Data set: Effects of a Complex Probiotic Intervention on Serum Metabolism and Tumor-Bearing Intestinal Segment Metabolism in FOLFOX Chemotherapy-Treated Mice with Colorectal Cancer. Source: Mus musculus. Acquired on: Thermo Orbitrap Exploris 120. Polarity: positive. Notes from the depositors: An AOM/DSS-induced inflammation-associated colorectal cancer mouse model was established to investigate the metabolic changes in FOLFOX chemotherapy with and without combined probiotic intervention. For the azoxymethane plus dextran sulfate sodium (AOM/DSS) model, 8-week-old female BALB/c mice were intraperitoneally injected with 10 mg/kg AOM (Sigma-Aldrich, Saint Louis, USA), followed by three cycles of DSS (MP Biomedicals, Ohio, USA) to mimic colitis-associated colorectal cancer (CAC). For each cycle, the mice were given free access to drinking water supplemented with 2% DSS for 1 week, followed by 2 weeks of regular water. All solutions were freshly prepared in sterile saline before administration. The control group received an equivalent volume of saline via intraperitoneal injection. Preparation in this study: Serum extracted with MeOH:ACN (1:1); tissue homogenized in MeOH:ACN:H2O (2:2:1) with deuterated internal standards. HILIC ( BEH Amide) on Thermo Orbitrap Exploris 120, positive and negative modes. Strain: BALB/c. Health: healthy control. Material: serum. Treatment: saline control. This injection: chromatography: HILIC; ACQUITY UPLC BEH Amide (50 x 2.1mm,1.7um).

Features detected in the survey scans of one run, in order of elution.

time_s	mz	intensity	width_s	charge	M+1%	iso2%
70	739.101	5.5e5	13	-	-	-
70	358.980	5.0e5	13	-	-	-
70	343.006	4.7e5	21	-	-	-
70	720.019	4.6e5	21	-	-	-
70	360.977	4.3e5	13	-	-	-
70	345.003	3.6e5	21	-	-	-
70	739.988	3.1e5	14	-	-	-
70	366.082	3.1e5	10	-	-	-
70	745.093	3.0e5	12	-	-	-
70	356.982	2.9e5	11	-	-	-
70	341.009	2.3e5	17	-	-	-
70	181.999	2.1e5	17	-	-	-
70	150.076	2.1e5	10	-	-	-
70	197.973	2.1e5	15	-	-	-
70	368.078	2.0e5	11	-	-	-
70	156.984	1.7e5	12	-	-	-
70	313.078	1.4e5	5	-	-	-
70	841.716	1.3e5	12	-	-	-
70	357.279	1.3e5	4	-	-	-
70	364.084	1.3e5	9	-	-	-
70	325.253	1.1e5	4	-	-	-
70	615.488	1.0e5	24	-	-	-
71	737.990	6.6e5	16	-	-	-
71	741.099	5.8e5	13	-	-	-
71	743.096	5.0e5	13	-	-	-
71	737.104	2.9e5	13	-	-	-
71	288.005	1.6e5	23	-	-	-
71	199.970	1.5e5	13	-	-	-
71	205.075	1.3e5	11	-	-	-
71	747.090	1.2e5	11	-	-	-
71	563.524	2.1e5	9	-	-	-
71	722.534	1.6e5	7	-	-	-
71	347.000	1.5e5	21	-	-	-
71	885.539	1.4e5	5	-	-	-
71	288.041	1.2e5	14	-	-	-
72	447.051	6.3e5	15	-	-	-
72	654.072	2.0e5	21	-	-	-
72	364.552	1.9e5	15	-	-	-
72	723.532	1.9e5	8	-	-	-
72	562.524	1.9e5	11	-	-	-
72	548.065	1.8e5	13	-	-	-
72	343.041	1.8e5	14	-	-	-
72	183.996	1.6e5	17	-	-	-
72	470.558	1.3e5	16	-	-	-
72	724.013	1.2e5	9	-	-	-
72	160.080	1.1e5	10	-	-	-
72	178.050	1.0e5	5	-	-	-
73	552.060	2.6e6	17	-	-	-
73	606.062	6.7e5	15	-	-	-
73	1191.095	5.9e5	19	-	-	-
73	604.065	4.2e5	13	-	-	-
73	84.081	3.5e5	57	-	-	-
73	105.090	2.6e5	11	-	-	-
73	712.569	2.3e5	13	-	-	-
73	715.130	2.2e5	13	-	-	-
73	194.070	2.2e5	9	-	-	-
73	421.549	2.0e5	13	-	-	-
73	927.075	1.9e5	9	-	-	-
73	366.549	1.9e5	13	-	-	-
73	612.183	1.9e5	59	-	-	-
73	997.082	1.8e5	20	-	-	-
73	141.067	1.8e5	15	-	-	-
73	496.421	1.7e5	48	-	-	-
73	180.037	1.7e5	11	-	-	-
73	883.540	1.4e5	9	-	-	-
73	721.536	1.3e5	4	-	-	-
73	778.595	1.1e5	6	-	-	-
73	448.051	3.2e6	19	-	-	-
73	181.037	2.5e6	14	-	-	-
73	553.059	2.5e6	13	-	-	-
73	247.092	2.3e6	5	1	11	-
73	391.053	2.2e6	20	-	-	-
73	393.050	2.2e6	20	-	-	-
73	554.057	2.0e6	17	-	-	-
73	115.050	1.9e6	5	-	-	-
73	79.008	1.7e6	20	-	-	-
73	79.452	1.6e6	19	-	-	-
73	819.073	1.6e6	19	1	14	93
73	289.041	1.4e6	20	-	-	-
73	344.041	1.3e6	17	-	-	-
73	550.063	1.2e6	13	-	-	-
73	395.047	1.2e6	20	-	-	-
73	450.048	1.1e6	23	-	-	-
73	658.067	1.1e6	20	1	12	-
73	662.061	9.0e5	21	-	-	-
73	503.051	8.8e5	22	-	-	-
73	78.786	8.7e5	19	-	-	-
73	232.043	7.9e5	19	-	-	-
73	1197.087	7.5e5	20	-	-	-
73	495.063	7.2e5	19	-	-	-
73	230.046	5.9e5	17	-	-	-
73	603.065	5.7e5	17	-	-	-
73	718.022	5.6e5	23	-	-	-
73	979.082	5.5e5	19	-	-	-
73	1033.083	5.1e5	19	1	88	-
73	978.083	5.1e5	14	-	-	-
73	341.044	4.8e5	15	-	-	-
73	874.575	3.4e5	14	-	-	-
73	79.896	3.3e5	20	-	-	-
73	869.080	3.3e5	17	-	-	-
73	211.071	3.1e5	5	-	-	-
73	362.974	2.6e5	14	-	-	-
73	722.017	2.6e5	19	-	-	-
73	715.146	2.4e5	20	-	-	-
73	471.557	2.4e5	12	-	-	-
73	714.982	2.4e5	16	-	-	-
73	311.548	2.3e5	12	-	-	-
73	286.044	2.0e5	13	-	-	-
73	472.555	2.0e5	18	-	-	-
73	601.070	1.9e5	14	-	-	-
73	868.082	1.8e5	13	-	-	-
73	1069.749	1.8e5	19	-	-	-
73	980.578	1.8e5	16	1	70	75
73	1117.078	1.7e5	13	2	207	-
73	78.564	1.7e5	17	-	-	-
73	728.005	1.7e5	12	-	-	-
73	498.057	1.7e5	13	-	-	-
73	882.545	1.6e5	9	-	-	-
73	1114.086	1.5e5	25	-	-	-
73	269.074	1.5e5	5	-	-	-
73	564.522	1.5e5	10	-	-	-
73	1086.087	1.5e5	6	-	-	-
73	71.037	1.5e5	9	-	-	-
73	952.579	1.4e5	7	-	-	-
73	1113.087	1.4e5	29	-	-	-
73	929.074	1.3e5	18	-	-	-
73	452.395	1.0e5	29	-	-	-
74	499.057	2.6e6	21	1	7	74
74	874.074	2.2e6	18	1	77	62
74	497.060	2.1e6	20	-	-	-
74	79.230	2.0e6	19	-	-	-
74	873.075	1.9e6	19	-	-	-
74	872.076	1.8e6	19	-	-	-
74	1188.099	1.7e6	19	1	15	-
74	607.060	1.2e6	19	1	38	59
74	871.078	1.2e6	17	-	-	-
74	79.674	8.8e5	19	-	-	-
74	389.056	8.7e5	22	-	-	-
74	870.079	8.6e5	15	-	-	-
74	339.047	7.9e5	13	-	-	-
74	980.080	7.4e5	17	1	99	94
74	1113.587	7.0e5	17	1	90	96
74	1186.103	5.7e5	16	-	-	-
74	1111.590	5.5e5	14	-	-	-
74	825.064	5.4e5	19	-	-	-
74	815.079	5.2e5	17	-	-	-
74	716.025	4.6e5	22	-	-	-
74	419.552	4.5e5	15	-	-	-
74	417.555	3.4e5	15	-	-	-
74	229.082	3.1e5	5	-	-	-
74	1031.086	3.1e5	19	-	-	-
74	872.575	2.7e5	17	-	-	-
74	714.029	2.7e5	22	-	-	-
74	977.085	2.6e5	13	-	-	-
74	183.034	2.6e5	16	-	-	-
74	291.038	2.3e5	23	-	-	-
74	871.578	2.2e5	9	-	-	-
74	714.998	2.1e5	13	-	-	-
74	999.078	2.0e5	16	-	-	-
74	346.038	1.9e5	10	-	-	-
74	877.565	1.8e5	14	-	-	-
74	456.405	1.8e5	13	-	-	-
74	97.028	1.7e5	6	-	-	-
74	178.040	1.4e5	17	-	-	-
74	367.548	1.2e5	5	-	-	-
74	143.064	1.2e5	5	-	-	-
74	725.529	1.1e5	10	-	-	-
74	124.040	1.0e5	5	-	-	-
75	1198.085	3.3e6	20	1	12	-
75	551.062	1.7e6	15	-	-	-
75	442.060	1.6e6	20	-	-	-
75	555.056	1.3e6	15	1	57	24
75	823.068	1.1e6	19	-	-	-
75	817.076	1.0e6	19	-	-	-
75	656.069	7.5e5	17	-	-	-
75	418.554	5.2e5	13	-	-	-
75	420.551	4.0e5	13	-	-	-
75	549.065	3.7e5	11	-	-	-
75	234.040	3.6e5	19	-	-	-
75	873.574	3.1e5	17	-	-	-
75	1110.591	3.1e5	17	-	-	-
75	443.057	3.1e5	9	-	-	-
75	505.048	3.0e5	16	-	-	-
75	611.185	2.8e5	61	-	-	-
75	88.064	2.6e5	10	-	-	-
75	392.051	2.5e5	11	-	-	-
75	552.561	2.4e5	14	-	-	-
75	365.550	2.2e5	12	-	-	-
75	449.048	2.2e5	9	-	-	-
75	551.561	2.1e5	9	-	-	-
75	554.557	2.0e5	7	-	-	-
75	884.538	2.0e5	7	-	-	-
75	416.556	1.9e5	17	-	-	-
75	132.677	1.7e5	21	-	-	-
75	1029.090	1.7e5	7	1	83	-
75	132.455	1.7e5	19	-	-	-
75	132.899	1.5e5	29	-	-	-
75	880.065	1.5e5	14	-	-	-
75	953.579	1.4e5	5	1	93	-
75	555.556	1.4e5	6	-	-	-
75	1116.080	1.4e5	11	-	-	-
75	363.553	1.4e5	4	-	-	-
75	1195.586	1.3e5	13	-	-	-
75	870.578	1.2e5	9	-	-	-
75	727.083	1.2e5	5	-	-	-
75	710.571	1.1e5	4	-	-	-
75	996.416	1.1e5	10	-	-	-
75	132.233	1.1e5	16	-	-	-
75	133.121	9.9e4	16	-	-	-
75	115.063	1.4e6	6	-	-	-
75	718.059	1.2e6	19	-	-	-
75	605.062	1.2e6	20	-	-	-
75	268.104	4.8e5	7	-	-	-
75	664.058	4.6e5	23	-	-	-
75	136.048	4.3e5	5	-	-	-
75	1036.078	3.7e5	13	1	75	39
75	875.571	2.8e5	9	-	-	-
75	553.559	2.7e5	9	-	-	-
75	711.152	2.6e5	21	-	-	-
75	1118.579	2.3e5	20	1	45	-
75	196.067	1.8e5	13	-	-	-
75	976.086	1.8e5	13	-	-	-
75	1109.592	1.7e5	21	-	-	-
75	925.078	1.6e5	17	-	-	-
75	536.166	1.6e5	53	-	-	-
75	313.546	1.4e5	13	-	-	-
75	717.143	1.4e5	19	-	-	-
75	709.155	1.2e5	15	-	-	-
76	181.053	4.8e5	7	-	-	-
76	337.050	3.7e5	16	-	-	-
76	685.204	3.0e5	61	-	-	-
76	985.072	2.4e5	9	-	-	-
76	711.569	2.0e5	12	-	-	-
76	716.557	1.9e5	15	-	-	-
76	666.055	1.8e5	16	-	-	-
76	310.550	1.5e5	17	-	-	-
76	910.075	1.4e5	13	-	-	-
76	1069.083	1.3e5	7	-	-	-
76	759.223	1.1e5	15	-	-	-
76	813.082	1.1e5	6	-	-	-
76	687.202	8.9e4	3	-	-	-
77	1112.588	6.5e5	17	-	-	-
77	445.055	6.1e5	16	-	-	-
77	827.061	2.3e5	15	-	-	-
77	908.743	2.0e5	12	-	-	-
77	822.069	1.8e5	21	-	-	-
77	983.075	4.4e5	21	-	-	-
77	473.554	1.8e5	19	-	-	-
77	173.085	1.8e5	59	-	-	-
77	715.564	1.8e5	16	-	-	-
77	512.415	1.2e5	8	-	-	-
77	474.552	1.0e5	7	-	-	-
77	661.062	8.8e4	4	-	-	-
78	258.108	4.6e5	6	-	-	-
78	908.076	1.7e5	7	-	-	-
78	1039.076	1.6e5	30	-	-	-
78	978.751	1.4e5	7	-	-	-
78	778.593	1.3e5	18	-	-	-
78	1071.080	1.1e5	4	-	-	-
79	112.050	5.4e5	7	-	-	-
79	454.389	2.5e5	15	-	-	-
79	506.324	1.8e5	21	-	-	-
79	819.738	1.5e5	10	-	-	-
79	911.407	1.3e5	11	-	-	-
79	121.032	9.2e4	15	-	-	-
79	981.410	1.5e5	11	-	-	-
79	223.071	1.0e5	3	-	-	-
79	169.061	9.1e4	6	-	-	-
80	263.103	5.3e5	4	-	-	-
80	980.743	2.2e5	13	-	-	-
80	979.414	1.5e5	19	-	-	-
80	394.048	1.5e5	23	-	-	-
80	730.735	1.3e5	10	-	-	-
80	909.408	1.3e5	14	-	-	-
80	1193.590	1.1e5	5	-	-	-
81	143.081	1.8e5	7	-	-	-
81	1087.418	1.7e5	19	-	-	-
81	1029.089	1.2e5	7	1	70	-
81	291.113	8.3e4	5	-	-	-
81	450.358	1.4e5	14	-	-	-
82	452.373	2.3e5	15	-	-	-
82	452.394	9.8e4	5	-	-	-
82	221.092	9.4e4	5	-	-	-
83	448.342	1.4e6	12	1	28	-
83	244.191	2.5e5	3	-	-	-
83	187.225	1.2e5	25	-	-	-
83	953.581	1.1e5	9	-	-	-
83	208.097	1.1e5	10	-	-	-
83	205.086	1.0e5	7	-	-	-
83	997.746	2.1e5	27	-	-	-
83	1000.411	2.0e5	7	-	-	-
83	1070.417	1.5e5	18	-	-	-
83	149.071	1.1e5	9	-	-	-
83	364.220	1.1e5	18	-	-	-
83	179.064	9.2e4	5	-	-	-
83	724.013	9.1e4	9	-	-	-
84	158.117	2.5e5	3	-	-	-
84	142.086	1.2e5	11	-	-	-
84	818.408	9.5e4	7	-	-	-
84	1141.088	9.0e4	4	-	-	-
85	995.748	8.8e4	5	-	-	-
85	185.071	7.7e4	7	-	-	-
85	428.374	1.8e6	12	1	32	6
85	1112.088	1.1e5	7	-	-	-
85	186.944	1.0e5	5	-	-	-
86	226.082	8.3e5	5	-	-	-
86	832.640	2.6e5	14	-	-	-
86	446.326	1.5e5	9	-	-	-
86	295.227	1.1e5	10	-	-	-
86	687.203	1.0e5	6	-	-	-
86	317.211	8.1e4	11	-	-	-
87	775.574	7.1e5	15	1	57	-
87	807.563	1.5e5	11	-	-	-
87	1086.750	1.4e5	11	-	-	-
87	840.702	1.2e5	15	-	-	-
87	170.970	1.0e5	12	-	-	-
87	811.614	2.9e5	6	-	-	-
87	87.044	2.5e5	3	-	-	-
87	827.602	1.4e5	14	-	-	-
87	89.625	1.2e5	13	-	-	-
87	391.284	9.1e4	9	-	-	-
87	165.066	8.6e4	6	-	-	-
88	803.606	2.3e6	14	1	51	-
88	831.638	4.7e5	15	-	-	-
88	834.655	4.5e5	17	-	-	-
88	89.514	2.5e5	15	-	-	-
88	1116.079	1.1e5	7	-	-	-
88	89.290	9.2e4	9	-	-	-
88	91.966	7.3e4	4	-	-	-
89	90.410	1.6e6	5	-	-	-
89	90.186	8.1e5	4	-	-	-
89	801.587	1.2e5	10	-	-	-
89	89.035	8.0e4	7	-	-	-
89	273.102	1.8e5	3	-	-	-
89	841.715	1.3e5	14	-	-	-
90	90.521	1.0e6	5	-	-	-
90	203.015	3.2e5	6	-	-	-
90	829.620	2.9e5	11	-	-	-
90	290.129	1.9e5	3	-	-	-
91	414.358	2.1e5	12	-	-	-
91	181.033	1.9e5	5	-	-	-
91	218.989	1.2e5	4	-	-	-
91	412.342	1.1e5	5	-	-	-
91	870.584	1.1e5	6	-	-	-
91	1193.596	9.9e4	5	-	-	-
91	821.736	9.2e4	8	-	-	-
91	88.050	8.8e4	5	-	-	-
91	424.342	3.0e6	10	1	29	-
91	159.051	2.5e6	5	1	5	-
91	116.045	8.9e5	5	-	-	-
91	176.078	2.7e5	5	-	-	-
91	791.606	2.6e5	15	1	51	-
91	839.700	2.3e5	15	-	-	-
91	1195.589	8.4e4	9	-	-	-
92	827.701	6.9e5	13	1	58	-
92	89.738	5.3e5	12	-	-	-
92	89.849	2.5e5	12	-	-	-
92	838.682	1.0e5	8	-	-	-
92	166.072	1.5e6	6	1	9	-
92	835.666	1.4e6	13	1	50	-
92	833.652	8.8e5	17	-	-	-
92	793.622	5.8e5	11	1	51	-
92	116.107	4.0e5	3	-	-	-
92	422.327	3.4e5	11	-	-	-
92	277.216	2.1e5	6	-	-	-
92	830.623	1.3e5	11	-	-	-
92	996.415	1.1e5	7	-	-	-
92	842.718	8.8e4	3	-	-	-
93	819.637	1.3e5	9	-	-	-
93	820.071	1.3e5	10	-	-	-
93	126.055	1.3e5	23	-	-	-
94	90.410	2.8e6	9	-	-	-
94	825.685	3.3e5	13	1	51	-
94	90.633	3.3e5	11	-	-	-
94	852.644	1.7e5	11	-	-	-
94	730.733	9.0e4	9	-	-	-
94	148.060	7.9e4	5	-	-	-
94	780.551	7.8e4	5	-	-	-
94	398.326	1.7e6	9	1	26	-
94	90.186	1.5e6	9	-	-	-
94	90.521	1.5e6	7	-	-	-
94	90.297	7.6e5	11	-	-	-
94	88.853	4.3e5	11	-	-	-
94	837.675	2.8e5	15	-	-	-
94	205.086	1.1e5	14	-	-	-
94	929.074	1.1e5	5	-	-	-
94	823.665	1.0e5	7	-	-	-
94	181.999	1.0e5	6	-	-	-
95	133.072	1.5e6	5	-	-	-
95	271.092	5.2e5	6	-	-	-
95	90.066	3.4e5	5	-	-	-
95	500.054	1.6e5	7	-	-	-
95	795.631	1.5e5	11	-	-	-
95	849.625	1.4e5	7	-	-	-
96	802.687	9.6e5	10	1	20	-
96	155.054	3.1e5	5	-	-	-
96	780.610	2.2e5	15	-	-	-
96	464.386	2.1e5	8	-	-	-
96	88.964	2.1e5	11	-	-	-
96	89.962	1.7e5	11	-	-	-
